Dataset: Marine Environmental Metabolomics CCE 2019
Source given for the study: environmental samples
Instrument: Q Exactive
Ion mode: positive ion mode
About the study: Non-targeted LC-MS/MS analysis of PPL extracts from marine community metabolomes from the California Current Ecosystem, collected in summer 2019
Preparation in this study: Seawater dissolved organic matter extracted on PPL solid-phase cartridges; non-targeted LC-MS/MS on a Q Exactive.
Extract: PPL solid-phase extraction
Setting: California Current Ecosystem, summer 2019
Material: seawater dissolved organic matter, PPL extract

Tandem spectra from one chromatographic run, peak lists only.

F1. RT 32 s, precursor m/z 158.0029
> [125.0026,100]
> [106.9922,94]
> [97.0080,56]
> [78.9976,23]

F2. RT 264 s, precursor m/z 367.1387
> [349.1302,100]
> [236.0685,99]
> [303.1235,87]
> [367.1420,79]
> [285.1123,72]
> [104.0710,71]
> [321.1326,65]
> [257.1169,63]
> [331.1186,62]
> [112.0761,57]
> [215.1069,52]
> [275.1281,46]
> [229.1218,44]
> [331.1553,43]
> [243.1012,43]
> [285.1486,38]
> [173.0962,37]
> [350.1634,34]
> [201.0914,34]
> [213.1272,34]
> [161.0959,34]
> [349.1681,33]
> [187.1114,33]
> [350.1266,33]
> [239.1075,32]
> [303.1596,31]
> [241.1221,31]
> [157.1013,31]
> [259.1325,30]
> [243.1381,30]
> [86.0606,30]
> [261.1129,30]
> [313.1072,30]
> [86.0970,29]
> [189.0908,29]
> [313.1437,29]

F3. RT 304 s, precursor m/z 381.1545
> [363.1416,100]
> [317.1390,98]
> [345.1338,76]
> [299.1285,69]
> [271.1335,63]
> [335.1503,51]
> [257.1176,49]
> [364.1415,45]
> [229.1222,45]
> [289.1443,41]
> [345.1706,40]
> [215.1067,39]
> [243.1381,37]
> [299.1646,36]
> [253.1226,35]
> [145.1012,33]
> [327.1223,33]
> [187.1117,33]
> [225.1275,33]
> [275.1285,32]
> [303.1237,32]
> [189.0907,32]
> [157.1010,31]
> [119.0857,31]
> [171.1170,31]
> [105.0702,30]
> [211.1123,30]
> [173.0964,30]
> [213.1277,29]
> [317.1751,28]
> [255.1385,28]
> [346.1327,27]
> [147.0803,27]
> [161.0959,27]
> [243.1017,27]
> [159.0806,27]

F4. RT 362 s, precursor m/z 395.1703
> [377.1598,100]
> [331.1541,92]
> [359.1485,91]
> [313.1435,90]
> [395.1657,87]
> [378.1557,68]
> [285.1488,67]
> [349.1641,65]
> [360.1505,64]
> [317.1387,49]
> [107.0859,48]
> [243.1380,48]
> [271.1333,47]
> [135.0804,45]
> [341.1382,45]
> [303.1596,44]
> [173.0963,43]
> [95.0497,42]
> [171.1167,41]
> [257.1547,41]
> [119.0858,40]
> [289.1440,40]
> [187.1120,39]
> [123.0808,39]
> [225.1281,38]
> [145.1013,38]
> [109.0653,38]
> [377.2044,37]
> [133.1011,37]
> [359.1867,37]
> [215.1070,36]
> [229.1222,36]
> [159.1170,36]
> [239.1437,35]
> [267.1379,35]
> [161.0963,35]

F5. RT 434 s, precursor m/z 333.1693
> [333.1699,100]
> [315.1592,58]
> [287.1645,54]
> [269.1538,48]
> [297.1487,29]
> [145.1014,28]
> [315.1957,28]
> [157.1013,27]
> [227.1434,26]
> [119.0857,25]
> [171.1170,25]
> [107.0859,25]
> [255.1382,24]
> [213.1275,23]
> [241.1583,22]
> [273.1490,22]
> [93.0704,21]
> [185.1323,21]
> [81.0705,21]
> [173.0962,20]
> [131.0858,19]
> [241.1223,19]
> [109.0652,19]
> [135.0806,18]
> [187.1119,18]
> [159.1169,18]
> [133.1013,18]
> [84.0814,18]
> [95.0860,18]
> [185.0957,18]
> [287.1291,18]
> [209.1322,17]
> [227.1071,17]
> [161.0963,17]
> [105.0704,17]
> [199.1120,17]

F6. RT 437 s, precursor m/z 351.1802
> [333.1694,100]
> [287.1641,91]
> [315.1590,77]
> [305.1749,64]
> [351.1788,63]
> [334.1718,60]
> [269.1535,55]
> [273.1487,55]
> [245.1539,50]
> [119.0857,48]
> [145.1014,48]
> [159.1169,47]
> [121.1014,47]
> [107.0860,44]
> [316.1623,42]
> [95.0860,41]
> [333.2062,40]
> [259.1698,37]
> [93.0703,37]
> [133.1014,36]
> [175.1118,36]
> [171.1171,36]
> [135.0807,35]
> [227.1431,35]
> [81.0705,35]
> [105.0702,34]
> [173.0963,34]
> [185.1324,33]
> [189.1270,33]
> [157.1011,33]
> [203.1065,32]
> [161.0960,32]
> [109.0652,32]
> [297.1485,32]
> [151.0755,31]
> [147.0806,31]

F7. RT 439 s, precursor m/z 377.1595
> [377.1567,100]
> [359.1859,80]
> [359.1478,75]
> [313.1799,60]
> [341.1749,53]
> [81.0704,52]
> [137.0600,50]
> [109.0651,49]
> [341.1377,44]
> [331.1534,43]
> [119.0857,39]
> [157.1013,37]
> [107.0859,36]
> [331.1915,36]
> [135.0804,34]
> [145.1015,34]
> [93.0704,34]
> [299.1640,34]
> [313.1432,33]
> [171.1169,33]
> [123.0807,32]
> [173.0960,32]
> [95.0860,31]
> [133.1013,30]
> [253.1589,30]
> [295.1696,30]
> [121.1016,29]
> [271.1676,28]
> [151.0753,27]
> [285.1486,27]
> [271.1331,27]
> [121.0649,26]
> [147.0803,26]
> [83.0499,26]
> [267.1383,26]
> [159.1168,26]

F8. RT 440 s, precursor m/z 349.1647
> [349.1635,100]
> [331.1906,96]
> [331.1535,89]
> [303.1590,73]
> [313.1799,62]
> [285.1486,62]
> [257.1537,61]
> [151.0755,50]
> [243.1378,50]
> [313.1429,48]
> [145.1012,46]
> [119.0857,45]
> [107.0859,43]
> [159.1168,43]
> [133.1013,42]
> [171.1169,41]
> [135.0805,40]
> [285.1846,39]
> [157.1013,39]
> [229.1226,38]
> [109.0652,36]
> [81.0705,35]
> [95.0859,34]
> [121.1015,34]
> [187.1121,34]
> [173.0964,33]
> [289.1431,33]
> [109.1015,33]
> [161.0960,32]
> [123.0806,32]
> [185.1325,31]
> [267.1390,31]
> [93.0703,31]
> [95.0496,30]
> [197.1324,30]
> [149.0959,30]

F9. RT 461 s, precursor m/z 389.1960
> [389.1967,100]
> [371.1851,40]
> [353.1747,35]
> [325.1801,26]
> [119.0855,26]
> [145.1014,26]
> [343.1902,24]
> [211.1115,24]
> [287.1386,24]
> [107.0860,23]
> [86.0969,23]
> [133.1013,22]
> [105.0704,21]
> [93.0702,21]
> [131.0858,19]
> [121.1016,19]
> [157.1012,18]
> [173.0967,18]
> [161.0959,18]
> [147.0806,18]
> [171.1167,18]
> [95.0863,17]
> [81.0705,17]
> [311.1645,17]
> [159.1167,17]
> [135.0802,17]
> [283.1682,16]
> [143.0853,16]
> [109.0650,16]
> [213.1273,16]
> [255.1118,16]
> [149.0961,16]
> [183.1170,16]
> [229.1205,16]
> [189.0908,15]
> [109.1015,15]

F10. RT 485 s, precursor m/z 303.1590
> [303.1580,100]
> [285.1489,33]
> [243.1378,33]
> [257.1538,26]
> [261.1485,20]
> [201.1275,18]
> [119.0859,16]
> [203.1066,16]
> [171.1169,16]
> [107.0861,15]
> [173.0962,15]
> [157.1013,15]
> [197.1331,15]
> [145.1013,15]
> [245.1178,14]
> [239.1433,14]
> [285.1853,14]
> [173.1325,14]
> [215.1430,14]
> [159.1169,13]
> [133.1014,13]
> [175.1118,12]
> [95.0861,12]
> [217.1225,12]
> [105.0702,12]
> [225.1264,11]
> [229.1225,11]
> [219.1380,11]
> [161.0962,11]
> [163.0758,11]
> [183.1168,11]
> [109.0654,10]
> [201.0907,10]
> [81.0704,10]
> [177.0913,10]
> [267.1386,10]

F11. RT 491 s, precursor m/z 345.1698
> [345.1683,100]
> [327.1586,39]
> [97.0653,36]
> [299.1638,27]
> [269.1297,25]
> [281.1533,20]
> [149.0600,20]
> [107.0859,19]
> [93.0703,18]
> [327.1961,17]
> [145.1013,17]
> [185.0958,16]
> [105.0702,16]
> [109.0652,16]
> [135.0807,16]
> [239.1426,16]
> [285.1483,16]
> [119.0859,15]
> [173.0958,15]
> [133.1012,14]
> [107.0497,14]
> [191.0707,14]
> [95.0861,14]
> [149.0959,13]
> [131.0859,13]
> [309.1511,13]
> [183.1168,13]
> [187.1120,13]
> [157.1016,13]
> [186.0996,12]
> [81.0703,12]
> [169.1008,12]
> [95.0496,12]
> [225.1266,12]
> [79.0549,12]
> [253.1594,11]

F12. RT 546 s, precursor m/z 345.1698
> [345.1683,100]
> [163.0753,48]
> [327.1590,39]
> [135.0808,32]
> [299.1640,30]
> [145.1012,29]
> [327.1963,26]
> [107.0858,26]
> [81.0705,26]
> [95.0859,25]
> [285.1491,24]
> [155.1065,24]
> [159.1167,24]
> [93.0704,22]
> [281.1537,22]
> [157.1012,21]
> [119.0856,20]
> [161.0963,20]
> [171.1169,20]
> [123.0806,20]
> [121.0649,19]
> [105.0703,19]
> [95.0496,19]
> [299.2005,19]
> [159.0805,18]
> [267.1379,18]
> [109.0651,18]
> [133.1010,18]
> [121.1014,18]
> [187.1116,17]
> [91.0548,17]
> [147.0804,17]
> [97.0653,17]
> [173.1331,17]
> [131.0857,17]
> [113.0965,16]

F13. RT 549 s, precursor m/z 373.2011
> [373.1996,100]
> [355.1900,35]
> [107.0860,23]
> [81.0704,22]
> [105.0706,21]
> [145.1014,20]
> [135.0806,20]
> [93.0706,20]
> [119.0860,19]
> [155.1065,18]
> [95.0858,18]
> [159.1170,17]
> [157.1013,17]
> [309.1853,16]
> [109.0654,16]
> [147.0803,16]
> [159.0811,15]
> [109.1017,15]
> [149.0964,15]
> [131.0856,15]
> [121.1016,14]
> [95.0497,14]
> [327.1964,13]
> [161.0960,13]
> [133.1013,12]
> [337.1813,12]
> [91.0547,12]
> [171.1168,12]
> [123.0806,11]
> [79.0550,11]
> [143.0861,11]
> [195.1170,11]
> [295.1691,11]
> [187.1123,11]
> [156.1101,11]
> [199.1118,11]

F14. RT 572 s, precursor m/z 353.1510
> [93.0705,100]
> [107.0859,93]
> [119.0859,93]
> [149.0963,92]
> [121.1013,86]
> [145.1012,83]
> [105.0703,82]
> [95.0861,81]
> [133.1014,81]
> [299.1646,80]
> [173.0963,78]
> [131.0858,76]
> [109.1016,76]
> [91.0548,74]
> [157.1013,71]
> [109.0650,68]
> [81.0705,65]
> [317.1748,63]
> [135.0805,59]
> [183.1170,56]
> [159.1167,56]
> [143.0855,55]
> [271.1693,52]
> [139.0756,52]
> [171.1172,52]
> [147.0802,50]
> [173.1320,50]
> [95.0498,50]
> [195.1171,49]
> [79.0548,49]
> [121.0652,46]
> [123.0808,45]
> [97.0656,44]
> [199.1117,44]
> [161.0965,44]
> [165.0913,43]

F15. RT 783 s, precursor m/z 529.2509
> [437.2039,100]
> [198.9742,76]
> [529.2501,32]
